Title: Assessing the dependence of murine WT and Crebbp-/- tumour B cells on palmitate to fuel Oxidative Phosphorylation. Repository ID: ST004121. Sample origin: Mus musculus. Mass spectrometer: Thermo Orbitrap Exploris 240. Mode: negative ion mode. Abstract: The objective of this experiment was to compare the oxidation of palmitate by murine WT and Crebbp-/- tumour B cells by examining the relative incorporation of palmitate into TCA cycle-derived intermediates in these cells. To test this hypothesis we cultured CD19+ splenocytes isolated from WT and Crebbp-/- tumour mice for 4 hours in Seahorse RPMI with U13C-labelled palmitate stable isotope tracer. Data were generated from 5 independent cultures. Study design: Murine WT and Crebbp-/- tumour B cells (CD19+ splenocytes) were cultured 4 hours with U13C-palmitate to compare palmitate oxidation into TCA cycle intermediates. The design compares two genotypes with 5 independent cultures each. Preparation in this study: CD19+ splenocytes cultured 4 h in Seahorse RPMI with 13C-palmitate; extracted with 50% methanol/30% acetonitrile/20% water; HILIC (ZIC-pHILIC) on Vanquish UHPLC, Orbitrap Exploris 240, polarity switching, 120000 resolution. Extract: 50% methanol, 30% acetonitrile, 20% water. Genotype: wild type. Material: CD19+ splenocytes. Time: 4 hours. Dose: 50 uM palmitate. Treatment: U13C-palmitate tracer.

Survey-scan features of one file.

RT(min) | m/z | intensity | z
15.19 | 269.958 | 1.7e5 | -
15.19 | 86.972 | 1.4e5 | -
15.19 | 110.216 | 1.2e5 | -
15.19 | 112.999 | 1.1e5 | -
15.19 | 74.991 | 1.1e5 | -
15.20 | 767.413 | 7.1e5 | -
15.20 | 242.948 | 7.1e5 | -
15.20 | 683.774 | 5.0e5 | -
15.20 | 190.944 | 5.0e5 | -
15.20 | 825.227 | 3.9e5 | -
15.20 | 100.002 | 3.7e5 | -
15.20 | 101.989 | 3.2e5 | -
15.20 | 387.878 | 2.6e5 | -
15.20 | 122.970 | 2.4e5 | -
15.20 | 362.891 | 2.4e5 | -
15.20 | 354.892 | 2.3e5 | -
15.20 | 227.948 | 1.9e5 | -
15.20 | 661.449 | 1.8e5 | -
15.20 | 808.755 | 1.8e5 | -
15.20 | 266.929 | 1.7e5 | -
15.20 | 268.934 | 1.5e5 | -
15.20 | 200.957 | 1.5e5 | -
15.20 | 164.978 | 1.4e5 | -
15.20 | 817.732 | 1.1e5 | -
15.22 | 780.762 | 5.4e5 | -
15.22 | 389.877 | 4.1e5 | -
15.22 | 303.909 | 3.6e5 | -
15.22 | 180.926 | 3.5e5 | -
15.22 | 188.935 | 2.8e5 | -
15.22 | 408.884 | 2.5e5 | -
15.22 | 142.982 | 2.2e5 | -
15.22 | 860.381 | 2.0e5 | -
15.22 | 789.780 | 1.8e5 | -
15.22 | 352.862 | 1.7e5 | -
15.22 | 586.817 | 1.7e5 | -
15.22 | 754.751 | 1.6e5 | -
15.22 | 158.944 | 1.2e5 | -
15.22 | 228.946 | 1.1e5 | -
15.22 | 85.750 | 9.9e4 | -
15.23 | 115.001 | 3.4e5 | -
15.23 | 844.076 | 2.1e5 | -
15.23 | 689.451 | 1.9e5 | -
15.23 | 264.908 | 1.1e5 | -
15.25 | 176.976 | 4.9e5 | -
15.25 | 803.071 | 2.0e5 | -
15.25 | 838.391 | 1.8e5 | -
15.25 | 773.433 | 1.4e5 | -
15.25 | 708.772 | 1.1e5 | -
15.25 | 124.040 | 6.3e4 | -
15.26 | 162.956 | 3.7e5 | -
15.26 | 165.058 | 1.3e5 | -
15.26 | 312.011 | 1.1e5 | -
15.26 | 753.101 | 9.3e4 | -
15.26 | 154.041 | 8.9e4 | -
15.26 | 130.051 | 5.4e4 | -
15.28 | 224.916 | 1.2e5 | -
15.28 | 118.952 | 6.2e4 | -
15.29 | 98.967 | 1.1e5 | -
15.29 | 168.057 | 7.6e4 | -
15.32 | 792.741 | 1.2e5 | -
15.32 | 186.104 | 1.1e5 | -
15.34 | 808.060 | 1.1e5 | -
15.34 | 134.986 | 5.7e4 | -
15.36 | 116.929 | 5.8e5 | -
15.36 | 865.371 | 1.1e5 | -
15.36 | 737.417 | 1.1e5 | -
15.36 | 206.047 | 9.7e4 | -
15.36 | 715.756 | 8.7e4 | 1
15.36 | 843.382 | 7.1e4 | -
15.36 | 71.014 | 6.7e4 | -
15.36 | 377.983 | 6.4e4 | -
15.36 | 122.025 | 5.5e4 | -
15.36 | 311.891 | 5.1e4 | -
15.37 | 673.766 | 3.6e5 | 1
15.37 | 620.784 | 3.6e5 | 1
15.37 | 726.748 | 3.4e5 | -
15.37 | 693.761 | 2.8e5 | 1
15.37 | 567.801 | 2.6e5 | -
15.37 | 779.730 | 2.3e5 | -
15.37 | 746.742 | 1.9e5 | -
15.37 | 662.774 | 1.7e5 | -
15.37 | 799.725 | 1.3e5 | -
15.37 | 830.050 | 1.2e5 | -
15.37 | 609.792 | 1.2e5 | -
15.37 | 759.407 | 1.1e5 | -
15.37 | 794.729 | 1.1e5 | -
15.37 | 724.086 | 1.0e5 | -
15.37 | 768.738 | 1.0e5 | -
15.37 | 810.729 | 8.2e4 | -
15.37 | 822.722 | 7.9e4 | -
15.37 | 885.695 | 7.7e4 | -
15.37 | 757.748 | 7.7e4 | -
15.37 | 694.263 | 5.0e4 | 2
15.39 | 840.699 | 5.2e5 | 1
15.39 | 640.779 | 2.5e5 | -
15.39 | 587.798 | 2.0e5 | -
15.39 | 754.730 | 1.8e5 | -
15.39 | 832.712 | 1.8e5 | -
15.39 | 461.837 | 1.7e5 | -
15.39 | 818.715 | 9.1e4 | -
15.39 | 776.725 | 8.5e4 | -
15.39 | 800.053 | 7.9e4 | -
15.39 | 704.765 | 7.3e4 | -
15.39 | 302.891 | 6.9e4 | -
15.39 | 621.285 | 6.9e4 | 2
15.39 | 860.695 | 6.8e4 | -
15.39 | 674.268 | 6.8e4 | 2
15.39 | 727.250 | 4.1e4 | -
15.39 | 735.237 | 3.7e4 | -
15.40 | 355.873 | 6.6e5 | -
15.40 | 628.770 | 6.2e5 | 1
15.40 | 375.869 | 5.9e5 | -
15.40 | 734.735 | 3.8e5 | -
15.40 | 562.799 | 2.9e5 | -
15.40 | 681.753 | 2.3e5 | -
15.40 | 701.748 | 1.8e5 | 1
15.40 | 807.712 | 1.3e5 | -
15.40 | 617.779 | 1.1e5 | -
15.40 | 787.717 | 1.1e5 | -
15.40 | 342.883 | 9.0e4 | -
15.40 | 712.753 | 8.1e4 | -
15.40 | 409.356 | 7.8e4 | -
15.40 | 250.037 | 4.4e4 | -
15.42 | 456.834 | 6.8e5 | -
15.42 | 522.806 | 5.7e5 | -
15.42 | 383.856 | 2.9e5 | -
15.42 | 856.673 | 2.9e5 | -
15.42 | 750.709 | 2.5e5 | -
15.42 | 636.757 | 2.2e5 | -
15.42 | 689.740 | 1.9e5 | -
15.42 | 575.788 | 1.8e5 | -
15.42 | 469.824 | 1.8e5 | -
15.42 | 648.766 | 1.5e5 | 1
15.42 | 500.824 | 1.4e5 | -
15.42 | 583.775 | 1.4e5 | -
15.42 | 656.753 | 1.3e5 | -
15.42 | 742.721 | 1.2e5 | -
15.42 | 595.784 | 1.1e5 | -
15.42 | 603.771 | 1.0e5 | -
15.42 | 670.761 | 9.8e4 | -
15.42 | 803.691 | 7.0e4 | -
15.42 | 668.763 | 6.8e4 | -
15.42 | 417.344 | 5.4e4 | -
15.42 | 606.788 | 5.2e4 | -
15.43 | 73.030 | 4.2e5 | -
15.43 | 194.906 | 4.2e5 | -
15.43 | 363.860 | 3.9e5 | -
15.43 | 644.745 | 3.4e5 | -
15.43 | 578.773 | 1.9e5 | -
15.43 | 872.647 | 1.6e5 | -
15.43 | 284.898 | 1.2e5 | -
15.43 | 477.811 | 1.1e5 | -
15.43 | 591.762 | 9.8e4 | -
15.43 | 288.896 | 8.0e4 | -
15.43 | 625.766 | 6.9e4 | -
15.43 | 622.763 | 6.2e4 | -
15.43 | 328.888 | 5.9e4 | -
15.43 | 540.778 | 5.1e4 | -
15.43 | 364.858 | 5.0e4 | -
15.43 | 394.860 | 4.9e4 | -
15.45 | 538.780 | 3.9e5 | -
15.45 | 424.829 | 3.8e5 | 1
15.45 | 472.808 | 3.6e5 | -
15.45 | 371.847 | 2.2e5 | 1
15.45 | 766.683 | 1.7e5 | -
15.45 | 391.843 | 1.4e5 | -
15.45 | 516.798 | 1.3e5 | -
15.45 | 599.749 | 1.1e5 | -
15.45 | 180.932 | 1.0e5 | -
15.45 | 485.798 | 9.6e4 | -
15.45 | 200.119 | 7.2e4 | -
15.45 | 149.108 | 7.2e4 | -
15.45 | 474.806 | 5.9e4 | -
15.45 | 700.710 | 5.5e4 | -
15.45 | 713.701 | 5.4e4 | -
15.46 | 554.754 | 3.3e5 | -
15.46 | 660.719 | 2.1e5 | -
15.46 | 594.747 | 1.5e5 | -
15.46 | 782.657 | 1.5e5 | -
15.46 | 888.621 | 1.1e5 | -
15.46 | 368.842 | 1.1e5 | -
15.46 | 615.723 | 1.0e5 | -
15.46 | 493.785 | 9.8e4 | -
15.46 | 607.736 | 9.2e4 | -
15.46 | 399.830 | 7.5e4 | -
15.46 | 668.705 | 7.4e4 | -
15.46 | 410.834 | 7.1e4 | -
15.46 | 638.737 | 6.8e4 | -
15.46 | 776.649 | 6.7e4 | -
15.46 | 490.780 | 6.0e4 | -
15.46 | 616.754 | 5.6e4 | -
15.46 | 222.924 | 5.6e4 | -
15.46 | 556.752 | 4.8e4 | -
15.46 | 665.701 | 4.7e4 | -
15.46 | 479.790 | 3.6e4 | -
15.48 | 488.782 | 2.7e5 | -
15.48 | 570.728 | 2.7e5 | -
15.48 | 440.803 | 2.7e5 | 1
15.48 | 532.772 | 2.0e5 | -
15.48 | 676.692 | 1.8e5 | -
15.48 | 379.834 | 1.3e5 | -
15.48 | 798.631 | 1.2e5 | -
15.48 | 610.721 | 1.2e5 | -
15.48 | 501.772 | 1.0e5 | -
15.48 | 654.711 | 9.7e4 | -
15.48 | 572.726 | 6.3e4 | -
15.48 | 678.691 | 5.1e4 | -
15.48 | 344.862 | 5.1e4 | -
15.48 | 800.629 | 5.0e4 | -
15.48 | 550.744 | 4.9e4 | -
15.48 | 488.807 | 4.3e4 | -
15.48 | 734.657 | 4.2e4 | -
15.48 | 407.817 | 4.1e4 | -
15.48 | 716.685 | 3.9e4 | -
15.48 | 612.718 | 3.7e4 | -
15.50 | 504.757 | 2.1e5 | -
15.50 | 304.870 | 1.8e5 | -
15.50 | 692.666 | 1.3e5 | 1
15.50 | 814.605 | 1.2e5 | -
15.50 | 426.808 | 1.1e5 | -
15.50 | 626.695 | 7.8e4 | -
15.50 | 387.820 | 7.1e4 | -
15.50 | 509.759 | 6.6e4 | -
15.50 | 506.754 | 6.1e4 | -
15.50 | 632.729 | 5.7e4 | -
15.50 | 395.807 | 5.5e4 | -
15.50 | 684.680 | 5.4e4 | -
15.50 | 388.852 | 4.7e4 | -
15.50 | 816.603 | 4.1e4 | -
15.50 | 598.725 | 3.8e4 | -
15.50 | 202.940 | 3.5e4 | -
15.50 | 487.777 | 3.5e4 | -
15.51 | 382.818 | 5.9e5 | -
15.51 | 91.022 | 5.3e5 | -
15.51 | 200.942 | 4.7e5 | -
15.51 | 156.952 | 4.2e5 | -
15.51 | 548.746 | 2.1e5 | -
15.51 | 384.816 | 1.4e5 | -
15.51 | 456.777 | 1.3e5 | 1
15.51 | 404.826 | 1.1e5 | -
15.51 | 670.685 | 1.0e5 | -
15.51 | 830.579 | 9.3e4 | -
15.51 | 792.623 | 5.9e4 | -
15.51 | 808.597 | 5.5e4 | -
15.51 | 688.657 | 4.2e4 | -
15.51 | 628.693 | 3.8e4 | -
15.53 | 464.764 | 5.6e5 | 1
15.53 | 140.940 | 1.4e5 | -
15.53 | 708.640 | 9.3e4 | 1
15.53 | 648.703 | 7.3e4 | -
15.53 | 472.751 | 6.1e4 | -
15.53 | 642.669 | 5.7e4 | -
15.53 | 644.666 | 4.1e4 | -
15.53 | 655.658 | 3.7e4 | -
15.53 | 587.733 | 3.5e4 | -
15.54 | 586.702 | 2.0e5 | -
15.54 | 442.782 | 1.8e5 | -
15.54 | 520.730 | 1.4e5 | -
15.54 | 686.659 | 1.1e5 | -
15.54 | 846.553 | 9.1e4 | -
15.54 | 724.614 | 8.0e4 | -
15.54 | 504.782 | 7.9e4 | -
15.54 | 588.700 | 7.4e4 | -
15.54 | 566.718 | 6.8e4 | -
15.54 | 606.712 | 5.8e4 | -
15.54 | 282.888 | 5.6e4 | -
15.54 | 786.614 | 5.3e4 | -
15.54 | 161.957 | 5.1e4 | -
15.54 | 704.631 | 5.1e4 | -
15.54 | 360.836 | 4.3e4 | -
15.54 | 726.612 | 3.9e4 | -
15.54 | 238.898 | 3.8e4 | -
15.54 | 596.719 | 3.5e4 | -
15.56 | 398.792 | 5.0e5 | -
15.56 | 320.844 | 3.3e5 | -
15.56 | 194.908 | 3.2e5 | -
15.56 | 360.797 | 2.3e5 | -
15.56 | 564.720 | 2.1e5 | -
15.56 | 74.968 | 1.8e5 | -
15.56 | 420.800 | 1.7e5 | -
15.56 | 200.903 | 1.4e5 | -
15.56 | 141.974 | 1.4e5 | -
15.56 | 156.914 | 1.3e5 | -
15.56 | 119.002 | 1.2e5 | -
15.56 | 172.926 | 1.0e5 | -
15.56 | 130.975 | 9.0e4 | -
15.56 | 322.842 | 8.9e4 | -
15.56 | 298.862 | 8.4e4 | -
15.56 | 260.906 | 7.7e4 | -
15.56 | 848.551 | 6.0e4 | -
15.56 | 553.729 | 5.7e4 | -
15.56 | 545.742 | 4.9e4 | -
15.56 | 764.632 | 4.7e4 | 1
15.56 | 832.577 | 4.2e4 | -
15.56 | 110.001 | 4.2e4 | -
15.56 | 554.728 | 3.8e4 | -
15.56 | 614.698 | 3.7e4 | -
15.57 | 358.799 | 7.5e5 | -
15.57 | 292.828 | 4.1e5 | -
15.57 | 336.817 | 3.5e5 | -
15.57 | 602.676 | 1.8e5 | -
15.57 | 216.916 | 1.6e5 | -
15.57 | 400.790 | 1.6e5 | -
15.57 | 664.676 | 1.1e5 | -
15.57 | 618.650 | 1.1e5 | -
15.57 | 536.704 | 1.0e5 | -
15.57 | 338.815 | 9.2e4 | -
15.57 | 702.633 | 8.4e4 | -
15.57 | 680.651 | 7.7e4 | 1
15.57 | 172.917 | 7.1e4 | -
15.57 | 604.674 | 6.2e4 | -
15.57 | 422.798 | 6.0e4 | -
15.57 | 526.764 | 5.6e4 | -
15.57 | 802.588 | 5.6e4 | -
15.57 | 840.544 | 4.7e4 | -
15.57 | 656.689 | 4.6e4 | -
15.57 | 864.525 | 4.6e4 | -
15.57 | 569.703 | 4.4e4 | 1
15.57 | 196.906 | 4.3e4 | -
15.57 | 810.595 | 4.2e4 | -
15.57 | 595.720 | 4.2e4 | -
15.57 | 86.985 | 4.1e4 | -
15.57 | 156.991 | 3.9e4 | -
15.57 | 254.863 | 3.9e4 | -
15.59 | 414.766 | 3.1e5 | -
15.59 | 374.773 | 2.0e5 | -
15.59 | 596.668 | 1.0e5 | -
15.59 | 474.730 | 7.9e4 | -
15.59 | 558.712 | 7.6e4 | -
15.59 | 862.526 | 7.0e4 | -
15.59 | 460.754 | 7.0e4 | -
15.59 | 740.588 | 6.9e4 | -
15.59 | 626.720 | 6.7e4 | -
15.59 | 824.571 | 6.4e4 | -
15.59 | 430.740 | 6.3e4 | -
15.59 | 438.772 | 5.7e4 | -
15.59 | 503.751 | 5.4e4 | -
15.59 | 444.780 | 4.9e4 | -
15.59 | 511.738 | 4.8e4 | -
15.59 | 561.716 | 4.8e4 | -
15.59 | 598.666 | 4.8e4 | -
15.59 | 666.675 | 4.7e4 | -
15.59 | 240.857 | 4.6e4 | -
15.59 | 603.707 | 4.1e4 | -
15.59 | 620.713 | 4.0e4 | -
15.59 | 546.741 | 3.9e4 | -
15.59 | 623.684 | 3.9e4 | -
15.59 | 634.624 | 3.8e4 | -
15.59 | 604.739 | 3.8e4 | -
15.59 | 788.613 | 3.8e4 | -
15.59 | 720.605 | 3.6e4 | -
15.59 | 756.562 | 3.5e4 | -
15.60 | 480.738 | 4.4e5 | -
15.60 | 580.694 | 1.8e5 | -
15.60 | 458.756 | 1.6e5 | -
15.60 | 436.774 | 1.4e5 | -
15.60 | 416.764 | 1.1e5 | -
15.60 | 294.826 | 1.1e5 | -
15.60 | 498.710 | 9.8e4 | -
15.60 | 542.738 | 9.8e4 | -
15.60 | 520.756 | 8.1e4 | -
15.60 | 642.694 | 7.5e4 | -
15.60 | 376.771 | 6.9e4 | -
15.60 | 658.668 | 5.7e4 | -
15.60 | 115.004 | 5.3e4 | -
15.60 | 620.648 | 5.0e4 | -
15.60 | 512.685 | 4.9e4 | -
15.60 | 718.607 | 4.7e4 | -
15.60 | 611.694 | 4.6e4 | -
15.60 | 500.747 | 4.2e4 | -
15.60 | 726.676 | 4.2e4 | -
15.60 | 742.650 | 4.2e4 | -
15.60 | 254.872 | 4.2e4 | -
15.60 | 878.500 | 4.0e4 | -
15.60 | 604.706 | 4.0e4 | -
15.60 | 644.692 | 4.0e4 | -
15.60 | 742.586 | 4.0e4 | -
15.60 | 672.663 | 4.0e4 | -
15.60 | 536.730 | 3.9e4 | -
15.60 | 398.818 | 3.8e4 | -
15.60 | 880.499 | 3.6e4 | -
15.60 | 658.643 | 3.6e4 | -
15.62 | 496.712 | 2.3e5 | -
15.62 | 582.692 | 7.4e4 | -
15.62 | 522.728 | 6.0e4 | -
15.62 | 748.658 | 4.9e4 | -
15.62 | 682.649 | 4.2e4 | -
15.62 | 706.668 | 4.0e4 | -
15.62 | 538.702 | 3.9e4 | -
15.62 | 298.877 | 3.7e4 | -
15.64 | 482.735 | 1.6e5 | -
15.67 | 286.010 | 3.8e4 | -
15.68 | 115.004 | 5.5e4 | -
15.72 | 632.729 | 3.9e4 | -
15.73 | 310.878 | 5.3e5 | -
15.73 | 432.816 | 4.8e5 | 1
15.73 | 554.754 | 1.8e5 | -
15.73 | 472.808 | 1.8e5 | -
15.73 | 538.780 | 1.1e5 | -
15.73 | 440.803 | 1.0e5 | 1
